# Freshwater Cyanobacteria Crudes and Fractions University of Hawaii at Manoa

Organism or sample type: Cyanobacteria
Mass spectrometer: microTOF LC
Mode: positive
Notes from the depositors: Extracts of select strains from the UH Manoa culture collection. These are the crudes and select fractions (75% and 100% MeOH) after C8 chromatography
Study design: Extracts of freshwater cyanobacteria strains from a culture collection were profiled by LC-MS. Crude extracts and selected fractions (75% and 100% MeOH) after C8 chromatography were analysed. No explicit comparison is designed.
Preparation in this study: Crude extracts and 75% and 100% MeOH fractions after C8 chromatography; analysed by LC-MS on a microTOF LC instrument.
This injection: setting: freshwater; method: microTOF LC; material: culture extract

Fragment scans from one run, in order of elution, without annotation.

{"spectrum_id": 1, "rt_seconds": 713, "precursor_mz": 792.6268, "x": [222.129, 258.133, 260.142, 261.152, 273.152, 274.160, 286.159, 300.180, 312.174, 327.197, 328.203, 329.216, 342.220, 343.221, 344.232, 348.149, 349.157, 363.173, 364.175, 365.180, 374.208, 378.197, 379.198, 380.197, 418.400, 419.408, 514.409, 777.622], "relInt": [2, 2, 17, 5, 3, 4, 8, 3, 12, 8, 18, 2, 41, 4, 4, 24, 2, 73, 13, 9, 3, 96, 10, 5, 100, 14, 3, 4]}

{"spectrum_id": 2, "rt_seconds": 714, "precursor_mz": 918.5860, "x": [295.011, 489.232, 531.233, 533.259, 546.222, 547.233, 548.224, 575.219, 576.237, 591.313, 606.240, 607.251, 608.248, 609.263, 621.279, 639.279, 640.294, 641.245, 777.558, 866.607, 885.550, 914.348, 914.725, 914.940, 915.701, 916.276, 916.743, 918.589], "relInt": [26, 28, 29, 22, 31, 37, 31, 31, 32, 29, 100, 75, 49, 35, 48, 38, 34, 39, 29, 24, 89, 26, 26, 28, 28, 25, 34, 36]}

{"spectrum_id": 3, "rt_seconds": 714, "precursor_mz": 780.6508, "x": [224.145, 248.138, 258.122, 274.157, 278.189, 291.157, 292.160, 303.149, 304.202, 315.204, 316.185, 317.174, 329.191, 330.223, 331.219, 344.216, 345.211, 358.215, 359.222, 360.228, 361.232, 362.245, 418.399, 419.409, 775.604, 777.621, 778.641, 780.645], "relInt": [33, 11, 14, 19, 14, 22, 14, 14, 11, 20, 30, 14, 11, 21, 11, 11, 13, 94, 100, 46, 13, 33, 44, 49, 10, 43, 28, 36]}

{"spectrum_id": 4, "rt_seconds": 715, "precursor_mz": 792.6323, "x": [257.119, 258.133, 260.144, 272.137, 273.147, 286.159, 312.173, 327.198, 328.205, 329.215, 342.219, 343.220, 344.233, 346.210, 348.149, 350.152, 363.173, 364.177, 365.170, 366.174, 374.219, 378.196, 379.200, 380.195, 418.404, 419.408, 777.622, 789.605], "relInt": [3, 3, 13, 4, 2, 6, 15, 9, 29, 5, 40, 6, 3, 3, 20, 2, 68, 14, 3, 3, 3, 79, 7, 6, 100, 20, 6, 2]}

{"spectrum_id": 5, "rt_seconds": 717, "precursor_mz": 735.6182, "x": [234.125, 236.143, 238.158, 250.160, 251.164, 252.175, 262.159, 263.165, 264.175, 265.179, 276.174, 277.179, 278.188, 290.190, 302.192, 329.216, 344.234, 346.251, 347.254, 348.255, 390.372, 391.379, 455.428, 456.427, 667.560, 668.565, 669.561, 735.619], "relInt": [3, 3, 3, 9, 2, 10, 7, 3, 7, 4, 7, 10, 16, 6, 3, 3, 4, 79, 26, 3, 17, 5, 5, 3, 5, 4, 3, 100]}

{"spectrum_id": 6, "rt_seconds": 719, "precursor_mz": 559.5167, "x": [196.110, 247.127, 255.127, 270.303, 283.289, 300.169, 306.162, 316.215, 331.378, 333.179, 337.142, 339.139, 353.205, 372.163, 410.256, 446.288, 483.360, 513.355, 515.321, 518.974, 532.578, 533.509, 542.558, 556.423, 556.585, 556.875, 557.444, 559.510], "relInt": [12, 6, 9, 8, 7, 4, 8, 14, 13, 7, 8, 11, 6, 13, 5, 8, 9, 6, 8, 11, 6, 6, 9, 8, 7, 5, 11, 100]}

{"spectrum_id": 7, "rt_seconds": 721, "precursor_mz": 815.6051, "x": [226.158, 227.162, 234.125, 260.141, 314.212, 329.159, 342.235, 372.239, 395.199, 418.401, 419.399, 420.407, 423.322, 537.758, 572.691, 577.337, 591.492, 617.454, 650.902, 666.954, 744.523, 745.549, 746.499, 784.810, 788.994, 812.574, 813.596, 814.042], "relInt": [54, 19, 33, 28, 19, 21, 19, 20, 23, 100, 28, 18, 19, 25, 19, 18, 31, 17, 19, 19, 29, 21, 18, 19, 19, 35, 45, 29]}

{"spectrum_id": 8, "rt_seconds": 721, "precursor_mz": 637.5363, "x": [214.099, 242.082, 294.245, 311.292, 315.195, 346.231, 347.323, 363.303, 364.252, 366.347, 373.988, 406.289, 414.411, 416.152, 439.019, 474.683, 516.392, 578.916, 599.463, 600.400, 609.305, 621.131, 633.457, 635.296, 635.448, 635.581, 635.737, 637.533], "relInt": [9, 5, 9, 10, 18, 11, 9, 8, 4, 12, 3, 8, 5, 14, 10, 12, 7, 3, 8, 9, 5, 11, 10, 22, 14, 9, 4, 100]}

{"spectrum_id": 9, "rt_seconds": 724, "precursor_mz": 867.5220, "x": [157.091, 238.791, 252.973, 270.986, 288.988, 301.217, 329.028, 329.232, 345.141, 355.304, 481.302, 485.254, 513.153, 583.248, 584.260, 597.888, 609.263, 611.280, 612.295, 625.328, 710.715, 799.936, 803.853, 820.219, 863.483, 864.510, 865.510, 867.523], "relInt": [2, 2, 2, 10, 3, 2, 10, 3, 3, 2, 3, 2, 2, 36, 7, 2, 3, 12, 8, 2, 3, 3, 3, 2, 3, 3, 17, 100]}

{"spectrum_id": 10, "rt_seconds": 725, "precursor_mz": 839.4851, "x": [239.175, 285.024, 343.284, 479.305, 485.184, 487.490, 500.167, 555.793, 583.258, 584.243, 585.267, 603.372, 617.499, 619.526, 650.707, 704.475, 767.492, 768.474, 777.523, 779.513, 824.149, 827.942, 829.354, 835.553, 835.737, 837.009, 837.526, 839.490], "relInt": [9, 8, 9, 9, 10, 8, 9, 8, 36, 11, 8, 8, 8, 8, 8, 8, 21, 12, 8, 12, 14, 13, 12, 9, 12, 9, 21, 100]}

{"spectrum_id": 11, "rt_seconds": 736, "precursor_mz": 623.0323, "x": [212.918, 227.924, 245.932, 247.932, 254.929, 269.940, 274.929, 287.942, 288.933, 289.951, 290.928, 331.955, 333.952, 351.959, 352.948, 391.973, 393.966, 395.960, 413.978, 415.971, 455.987, 457.984, 475.989, 477.989, 540.004, 541.009, 558.017, 623.031], "relInt": [8, 9, 8, 5, 6, 9, 6, 6, 11, 12, 7, 18, 10, 14, 6, 7, 26, 9, 14, 9, 10, 6, 16, 27, 89, 8, 29, 100]}

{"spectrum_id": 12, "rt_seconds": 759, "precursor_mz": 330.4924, "x": [199.868, 200.896, 210.875, 227.879, 237.878, 245.895, 246.916, 248.863, 249.858, 251.857, 258.877, 260.007, 260.912, 263.902, 264.895, 265.894, 268.023, 269.863, 269.947, 270.157, 272.877, 275.908, 281.916, 286.954, 288.912, 295.916, 306.910, 312.891], "relInt": [29, 29, 18, 38, 34, 64, 24, 19, 31, 27, 25, 22, 25, 100, 27, 21, 17, 18, 27, 18, 23, 33, 29, 25, 37, 17, 25, 18]}

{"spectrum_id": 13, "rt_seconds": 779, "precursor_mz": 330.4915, "x": [168.923, 193.946, 206.884, 209.867, 211.876, 212.860, 227.882, 232.859, 237.875, 245.893, 247.869, 248.891, 250.899, 255.885, 263.907, 264.909, 265.895, 266.939, 278.880, 279.925, 281.915, 286.922, 287.910, 294.913, 296.875, 297.892, 298.999, 312.880], "relInt": [10, 11, 7, 10, 7, 8, 17, 10, 32, 21, 10, 6, 9, 8, 100, 8, 9, 6, 9, 7, 14, 7, 12, 6, 6, 7, 7, 6]}

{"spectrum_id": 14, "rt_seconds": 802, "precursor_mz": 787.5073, "x": [184.072, 185.070, 195.000, 239.234, 325.281, 337.275, 425.738, 456.173, 459.255, 473.198, 490.286, 575.501, 597.496, 598.470, 612.463, 613.485, 614.480, 615.497, 616.493, 617.536, 767.480, 769.506, 770.495, 771.508, 784.482, 784.631, 785.480, 787.507], "relInt": [44, 23, 90, 23, 22, 32, 21, 23, 20, 23, 23, 59, 26, 33, 29, 100, 38, 100, 53, 32, 34, 93, 92, 23, 21, 39, 37, 58]}

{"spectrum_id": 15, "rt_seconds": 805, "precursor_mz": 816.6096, "x": [166.052, 184.072, 196.118, 221.161, 226.157, 261.139, 277.148, 279.232, 313.269, 379.191, 414.230, 419.253, 537.382, 561.790, 579.254, 582.234, 591.499, 592.501, 607.890, 624.307, 634.516, 665.515, 798.603, 799.599, 801.559, 813.571, 814.616, 816.609], "relInt": [12, 69, 10, 12, 19, 12, 10, 9, 18, 10, 12, 11, 10, 14, 11, 12, 100, 35, 12, 12, 9, 12, 42, 22, 10, 10, 26, 27]}

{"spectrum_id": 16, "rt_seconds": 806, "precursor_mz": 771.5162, "x": [195.003, 270.121, 298.162, 316.174, 346.255, 356.194, 357.205, 358.212, 359.230, 418.397, 489.264, 513.254, 515.277, 517.291, 575.501, 576.502, 577.523, 578.517, 597.493, 598.493, 599.505, 669.706, 693.034, 753.407, 768.498, 769.325, 769.502, 771.524], "relInt": [48, 12, 15, 11, 12, 21, 12, 24, 18, 18, 15, 27, 16, 12, 46, 28, 43, 20, 23, 13, 20, 12, 11, 12, 11, 17, 69, 100]}

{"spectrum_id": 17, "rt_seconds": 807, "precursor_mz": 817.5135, "x": [184.070, 225.132, 226.157, 347.216, 376.247, 478.314, 510.283, 539.252, 577.526, 579.284, 591.503, 592.499, 595.148, 640.858, 649.748, 659.366, 677.532, 690.335, 709.458, 736.728, 764.619, 798.580, 799.597, 800.598, 806.620, 814.315, 814.502, 815.466], "relInt": [100, 10, 14, 9, 17, 9, 9, 11, 11, 11, 54, 25, 9, 10, 9, 15, 12, 10, 9, 9, 11, 27, 19, 10, 15, 10, 11, 11]}

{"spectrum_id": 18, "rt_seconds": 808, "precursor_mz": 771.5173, "x": [194.998, 283.133, 290.154, 291.692, 300.152, 314.189, 315.197, 333.202, 338.177, 341.179, 343.184, 356.199, 358.216, 418.411, 434.171, 487.912, 510.312, 564.455, 569.309, 575.498, 576.510, 577.517, 599.503, 682.540, 720.588, 744.970, 755.498, 769.483], "relInt": [97, 33, 25, 24, 33, 25, 26, 30, 23, 28, 23, 37, 72, 34, 29, 28, 30, 29, 33, 47, 48, 100, 33, 30, 37, 30, 25, 83]}

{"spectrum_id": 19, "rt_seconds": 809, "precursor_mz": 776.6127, "x": [184.076, 210.089, 244.100, 248.140, 272.142, 290.153, 299.168, 300.154, 301.178, 302.152, 314.180, 316.172, 326.154, 328.195, 330.224, 331.212, 341.188, 343.192, 352.223, 356.197, 358.216, 359.222, 360.232, 418.406, 495.687, 500.385, 773.538, 774.601], "relInt": [5, 4, 5, 5, 6, 10, 4, 8, 5, 7, 4, 9, 5, 5, 10, 5, 8, 12, 4, 10, 100, 32, 4, 22, 5, 5, 8, 7]}

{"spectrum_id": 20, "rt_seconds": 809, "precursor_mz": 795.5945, "x": [198.971, 242.148, 260.146, 274.163, 286.161, 312.173, 327.201, 328.203, 329.207, 342.219, 343.224, 348.151, 351.171, 363.176, 364.176, 365.168, 378.197, 379.203, 380.187, 418.405, 419.407, 420.419, 514.413, 777.626, 791.477, 792.660, 793.496, 793.685], "relInt": [8, 8, 19, 10, 20, 9, 9, 14, 12, 44, 14, 17, 8, 42, 22, 11, 50, 13, 18, 100, 33, 8, 13, 14, 16, 26, 22, 16]}

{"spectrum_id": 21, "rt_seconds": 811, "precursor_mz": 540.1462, "x": [225.113, 233.121, 248.150, 249.109, 250.161, 251.121, 258.132, 259.083, 278.146, 282.115, 298.152, 302.149, 321.062, 334.134, 346.207, 356.206, 374.215, 392.184, 408.103, 410.189, 411.196, 412.191, 441.360, 463.155, 495.360, 498.159, 501.794, 537.376], "relInt": [19, 19, 19, 18, 19, 17, 19, 17, 27, 19, 17, 19, 20, 29, 20, 20, 19, 34, 17, 100, 17, 19, 20, 30, 17, 19, 23, 18]}

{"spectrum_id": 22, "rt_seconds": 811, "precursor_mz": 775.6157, "x": [210.091, 211.091, 257.119, 261.139, 272.144, 287.130, 300.146, 301.147, 302.154, 314.179, 315.194, 316.179, 326.154, 330.223, 340.208, 341.174, 343.191, 356.201, 357.203, 358.216, 359.222, 360.227, 418.403, 419.404, 467.271, 514.403, 772.527, 773.541], "relInt": [8, 3, 4, 4, 5, 3, 7, 5, 4, 5, 8, 10, 4, 9, 3, 7, 3, 9, 4, 100, 25, 4, 24, 6, 3, 3, 5, 5]}
